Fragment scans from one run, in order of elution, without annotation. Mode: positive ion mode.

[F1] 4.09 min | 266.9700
98.984 25
140.995 100
168.990 90

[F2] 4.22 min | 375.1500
57.055 2
58.000 2
67.000 3
194.082 12
210.113 4
241.097 3
273.121 3
297.122 3
300.112 2
322.760 2
357.141 3
375.155 100

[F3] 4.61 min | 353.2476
55.055 4
83.086 13
85.065 5
93.070 4
95.085 14
105.070 4
143.086 24
145.101 13
157.101 15
169.101 12
171.116 11
183.116 4
185.133 6
193.103 4
197.132 13
199.148 4
209.133 15
211.148 6
223.148 4
225.164 16
227.143 10
235.148 73
236.151 5
243.139 5
245.153 17
249.163 12
253.159 60
261.164 11
271.169 64
272.173 6
285.185 19
297.185 23
317.226 24
335.237 52
336.241 6
353.250 100

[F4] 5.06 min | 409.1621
101.055 1
409.163 100

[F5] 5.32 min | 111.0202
70.942 30
77.999 14
87.004 67
88.004 100
88.952 8
89.002 24
96.009 5
97.010 39
98.007 8

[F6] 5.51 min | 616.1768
498.151 15
499.155 3
557.163 49
558.167 11
616.177 100

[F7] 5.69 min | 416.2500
64.007 5
79.079 7
119.085 100
120.089 36
332.178 7
416.246 45

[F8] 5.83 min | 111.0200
70.942 23
77.999 11
87.004 58
88.004 100
88.952 7
89.002 25
97.010 39
98.007 8

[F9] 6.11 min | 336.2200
295.195 22
313.205 100
314.208 4
331.215 29

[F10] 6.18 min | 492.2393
59.075 4
115.000 5
121.854 5
136.931 20
154.942 44
172.952 43
192.957 7
197.985 7
210.967 52
228.979 20
254.179 6
358.784 5
393.170 9
431.188 12
449.198 100
450.201 11
470.674 6
492.239 12

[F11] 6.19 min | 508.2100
104.107 17
142.114 4
184.074 6
195.945 16
209.945 4
210.254 4
213.956 100
226.940 5
269.982 54

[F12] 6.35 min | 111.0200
70.942 12
77.999 8
87.004 45
88.004 100
89.002 21
97.010 35
98.007 9

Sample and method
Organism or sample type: Mus musculus
Acquired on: Q Exactive
Preparation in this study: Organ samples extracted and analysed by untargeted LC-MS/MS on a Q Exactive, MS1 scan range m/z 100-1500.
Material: blood
Sex: female
Project: ABX 3D Mouse Plates 22-28
Accession: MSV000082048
